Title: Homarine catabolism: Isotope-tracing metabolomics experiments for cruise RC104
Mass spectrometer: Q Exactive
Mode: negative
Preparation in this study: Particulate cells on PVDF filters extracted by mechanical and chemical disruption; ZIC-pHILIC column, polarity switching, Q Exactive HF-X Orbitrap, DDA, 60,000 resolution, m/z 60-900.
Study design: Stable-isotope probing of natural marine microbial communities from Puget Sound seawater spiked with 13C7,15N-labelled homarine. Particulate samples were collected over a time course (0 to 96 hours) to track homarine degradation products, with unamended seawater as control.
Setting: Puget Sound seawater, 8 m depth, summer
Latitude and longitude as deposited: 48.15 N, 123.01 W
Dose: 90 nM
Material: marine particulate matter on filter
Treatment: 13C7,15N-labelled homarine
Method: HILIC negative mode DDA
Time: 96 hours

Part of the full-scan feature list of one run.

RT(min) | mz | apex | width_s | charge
15.13 | 152.0455 | 3.0e4 | 10 | -
15.13 | 173.0082 | 2.8e4 | 15 | -
15.13 | 237.1238 | 2.0e4 | 51 | -
15.13 | 211.0665 | 1.8e4 | 15 | -
15.13 | 142.0399 | 1.7e4 | 36 | -
15.13 | 178.0612 | 1.4e4 | 16 | -
15.15 | 218.8938 | 2.8e4 | 8 | -
15.15 | 135.0287 | 2.4e4 | 18 | -
15.17 | 133.0130 | 4.0e4 | 32 | -
15.17 | 175.0239 | 3.8e4 | 9 | -
15.17 | 190.0726 | 2.2e4 | 34 | -
15.17 | 63.9912 | 1.9e4 | 29 | -
15.20 | 96.9104 | 2.3e4 | 14 | -
15.22 | 171.0054 | 6.2e4 | 73 | -
15.22 | 209.0087 | 2.0e4 | 16 | -
15.22 | 248.9729 | 1.4e4 | 10 | -
15.26 | 336.8335 | 3.1e4 | 25 | -
15.26 | 134.8637 | 1.8e4 | 29 | -
15.26 | 161.0822 | 1.7e4 | 24 | -
15.26 | 211.7863 | 1.4e4 | 49 | -
15.26 | 111.0074 | 1.4e4 | 17 | -
15.28 | 272.8542 | 3.3e4 | 60 | -
15.28 | 158.9553 | 1.4e4 | 12 | -
15.30 | 94.9917 | 3.9e4 | 19 | -
15.30 | 256.8765 | 3.5e4 | 51 | -
15.30 | 293.1756 | 1.6e4 | 28 | -
15.30 | 160.9483 | 1.3e4 | 13 | -
15.32 | 157.0509 | 4.9e4 | 22 | -
15.32 | 215.0820 | 1.8e4 | 38 | -
15.34 | 96.7127 | 2.5e4 | 6 | -
15.37 | 137.9396 | 7.8e4 | 18 | -
15.37 | 238.8782 | 4.0e4 | 59 | -
15.37 | 212.0185 | 2.7e4 | 15 | -
15.39 | 96.9761 | 5.5e4 | 16 | -
15.39 | 132.0290 | 2.7e4 | 45 | -
15.39 | 134.9597 | 2.1e4 | 7 | -
15.42 | 96.9440 | 1.5e4 | 6 | -
15.44 | 125.0344 | 4.1e4 | 39 | -
15.44 | 189.0773 | 3.6e4 | 30 | -
15.44 | 212.1328 | 2.7e4 | 15 | -
15.44 | 104.0241 | 2.2e4 | 18 | -
15.44 | 69.0081 | 2.1e4 | 24 | -
15.44 | 160.0618 | 2.0e4 | 20 | -
15.44 | 158.9335 | 1.8e4 | 17 | -
15.44 | 92.0321 | 1.5e4 | 16 | -
15.46 | 122.0347 | 1.1e5 | 30 | -
15.46 | 131.0351 | 9.6e4 | 8 | -
15.46 | 130.0398 | 7.7e4 | 21 | -
15.46 | 124.0504 | 7.0e4 | 23 | -
15.46 | 171.0667 | 6.1e4 | 33 | -
15.46 | 157.0509 | 5.9e4 | 18 | -
15.46 | 144.0555 | 3.1e4 | 13 | -
15.46 | 134.0712 | 3.0e4 | 24 | -
15.46 | 165.0771 | 2.3e4 | 26 | -
15.46 | 127.0501 | 2.3e4 | 17 | -
15.46 | 166.0612 | 2.1e4 | 46 | -
15.46 | 117.0193 | 1.7e4 | 21 | -
15.46 | 201.0773 | 1.7e4 | 20 | -
15.46 | 76.9867 | 1.6e4 | 24 | -
15.46 | 185.0824 | 1.4e4 | 15 | -
15.48 | 376.8132 | 1.3e4 | 5 | -
15.50 | 141.0294 | 1.4e4 | 24 | -
15.55 | 61.0166 | 1.1e5 | 9 | -
15.55 | 254.8560 | 1.8e4 | 52 | -
15.55 | 161.0457 | 1.6e4 | 9 | -
15.57 | 96.9103 | 2.3e4 | 12 | -
15.57 | 196.9275 | 2.0e4 | 20 | -
15.59 | 94.9917 | 4.5e4 | 25 | -
15.61 | 137.9396 | 6.0e4 | 15 | -
15.61 | 71.0125 | 1.4e4 | 26 | -
15.61 | 125.8990 | 1.4e4 | 41 | -
15.64 | 128.9668 | 3.3e4 | 45 | -
15.64 | 312.8466 | 1.6e4 | 33 | -
15.65 | 211.9116 | 5.3e4 | 5 | -
15.68 | 131.0351 | 7.8e4 | 7 | -
15.68 | 211.2786 | 4.9e4 | 26 | -
15.68 | 198.0778 | 3.0e4 | 22 | -
15.68 | 89.0131 | 2.4e4 | 23 | -
15.68 | 97.0092 | 2.2e4 | 27 | -
15.68 | 96.7125 | 1.7e4 | 34 | -
15.68 | 107.0366 | 1.4e4 | 23 | -
15.70 | 61.0006 | 1.1e5 | 17 | -
15.72 | 211.0664 | 1.5e4 | 15 | -
15.74 | 210.9073 | 6.9e4 | 135 | -
15.74 | 212.2361 | 3.6e4 | 19 | -
15.74 | 121.0282 | 3.1e4 | 40 | -
15.76 | 356.8237 | 1.4e4 | 32 | -
15.78 | 145.0508 | 1.1e5 | 5 | -
15.78 | 151.0613 | 1.4e4 | 8 | -
15.80 | 96.9760 | 4.6e4 | 7 | -
15.80 | 216.9087 | 4.0e4 | 28 | -
15.80 | 211.9116 | 4.0e4 | 23 | -
15.80 | 82.9528 | 1.6e4 | 18 | -
15.80 | 162.0775 | 1.5e4 | 27 | -
15.83 | 121.0282 | 3.5e4 | 11 | -
15.83 | 211.2786 | 3.2e4 | 15 | -
15.83 | 276.8795 | 1.7e4 | 32 | -
15.84 | 166.0533 | 4.4e4 | 72 | -
15.84 | 179.0565 | 1.5e4 | 21 | -
15.84 | 61.0026 | 1.4e4 | 49 | -
15.87 | 212.1238 | 1.7e4 | 51 | -
15.89 | 214.0802 | 1.0e5 | 12 | -
15.89 | 96.9760 | 4.2e4 | 7 | -
15.89 | 216.0883 | 2.1e4 | 39 | -
15.89 | 118.0034 | 1.7e4 | 29 | -
15.89 | 200.0932 | 1.5e4 | 22 | -
15.91 | 76.9867 | 2.4e4 | 12 | -
15.93 | 137.9396 | 5.1e4 | 13 | -
15.93 | 194.9050 | 2.2e4 | 34 | -
15.93 | 134.9597 | 2.0e4 | 41 | -
15.96 | 296.8689 | 1.8e4 | 59 | -
15.98 | 61.0004 | 1.1e5 | 33 | -
16.00 | 145.0508 | 9.9e4 | 13 | -
16.00 | 101.0230 | 2.3e4 | 71 | -
16.02 | 124.0503 | 6.8e4 | 12 | -
16.02 | 161.0458 | 2.9e4 | 11 | -
16.02 | 108.0553 | 2.8e4 | 68 | -
16.02 | 98.0346 | 2.1e4 | 20 | -
16.04 | 96.9104 | 2.6e4 | 22 | -
16.04 | 199.1694 | 1.4e4 | 14 | -
16.06 | 171.0666 | 6.0e4 | 14 | -
16.06 | 189.0773 | 3.6e4 | 13 | -
16.06 | 117.9273 | 2.2e4 | 54 | -
16.06 | 115.0288 | 1.6e4 | 16 | -
16.06 | 201.0772 | 1.5e4 | 14 | -
16.06 | 228.0882 | 1.5e4 | 14 | -
16.06 | 185.0823 | 1.5e4 | 11 | -
16.08 | 150.0662 | 7.5e4 | 66 | -
16.08 | 93.0081 | 4.5e4 | 12 | -
16.08 | 94.0033 | 1.9e4 | 22 | -
16.08 | 150.0297 | 1.7e4 | 23 | -
16.10 | 133.0507 | 7.3e4 | 29 | -
16.10 | 159.0665 | 6.4e4 | 14 | -
16.10 | 157.0509 | 6.3e4 | 14 | -
16.10 | 90.0084 | 5.3e4 | 8 | -
16.10 | 162.0662 | 4.9e4 | 14 | -
16.10 | 186.0775 | 4.4e4 | 26 | -
16.10 | 96.0553 | 3.6e4 | 67 | -
16.10 | 133.0395 | 3.5e4 | 12 | -
16.10 | 119.0238 | 3.5e4 | 8 | -
16.10 | 116.0241 | 3.5e4 | 14 | -
16.10 | 152.0454 | 3.4e4 | 7 | -
16.10 | 100.0390 | 2.9e4 | 14 | -
16.10 | 94.9124 | 2.8e4 | 32 | -
16.10 | 104.0240 | 2.4e4 | 9 | -
16.10 | 191.0566 | 2.1e4 | 5 | -
16.10 | 212.1326 | 2.0e4 | 11 | -
16.10 | 157.0103 | 1.8e4 | 23 | -
16.10 | 184.0619 | 1.8e4 | 75 | -
16.10 | 183.0666 | 1.6e4 | 14 | -
16.10 | 94.0397 | 1.6e4 | 19 | -
16.10 | 293.1755 | 1.6e4 | 30 | -
16.13 | 146.0712 | 3.2e4 | 16 | -
16.13 | 164.0455 | 2.3e4 | 13 | -
16.13 | 61.0255 | 1.8e4 | 98 | -
16.15 | 143.9144 | 4.7e4 | 64 | -
16.17 | 212.2362 | 4.2e4 | 10 | -
16.17 | 96.9760 | 3.7e4 | 9 | -
16.17 | 61.1154 | 2.1e4 | 10 | -
16.19 | 61.0360 | 3.7e4 | 28 | -
16.21 | 235.1207 | 1.9e4 | 101 | -
16.21 | 71.0125 | 1.3e4 | 33 | -
16.23 | 123.0187 | 2.1e4 | 68 | -
16.23 | 158.0461 | 1.7e4 | 42 | -
16.25 | 134.8934 | 2.4e4 | 43 | -
16.25 | 158.9335 | 1.5e4 | 81 | -
16.27 | 194.9297 | 8.0e4 | 131 | -
16.27 | 61.0167 | 7.0e4 | 14 | -
16.27 | 226.8850 | 2.1e4 | 87 | -
16.30 | 141.0002 | 7.3e4 | 52 | -
16.30 | 216.9088 | 3.2e4 | 18 | -
16.30 | 268.8983 | 3.0e4 | 85 | -
16.30 | 212.0255 | 1.7e4 | 47 | -
16.30 | 206.1622 | 1.5e4 | 56 | -
16.32 | 137.9396 | 4.9e4 | 55 | -
16.32 | 215.9929 | 2.2e4 | 71 | -
16.38 | 212.0181 | 3.2e4 | 56 | -
16.38 | 191.0565 | 1.6e4 | 25 | -
16.38 | 215.0819 | 1.6e4 | 37 | -
16.38 | 96.9090 | 1.6e4 | 30 | -
16.38 | 117.0193 | 1.5e4 | 56 | -
16.40 | 176.9316 | 6.5e4 | 162 | -
16.41 | 211.2787 | 5.4e4 | 18 | -
16.41 | 253.9215 | 1.5e4 | 40 | -
16.43 | 151.0502 | 1.5e4 | 43 | -
16.45 | 211.9112 | 4.5e4 | 10 | -
16.48 | 209.0086 | 3.4e4 | 31 | -
16.48 | 121.0282 | 3.1e4 | 29 | -
16.48 | 177.9323 | 1.4e4 | 33 | -
16.52 | 146.0446 | 4.7e4 | 68 | -
16.52 | 212.2361 | 3.7e4 | 18 | -
16.52 | 254.9182 | 1.5e4 | 51 | -
16.52 | 160.0618 | 1.4e4 | 25 | -
16.57 | 252.9207 | 3.0e4 | 66 | -
16.57 | 174.0662 | 1.7e4 | 25 | -
16.59 | 88.9866 | 3.3e4 | 17 | -
16.59 | 211.9115 | 3.1e4 | 12 | -
16.59 | 96.0077 | 3.0e4 | 27 | -
16.61 | 82.0284 | 1.2e5 | 27 | -
16.61 | 68.0128 | 9.9e4 | 25 | -
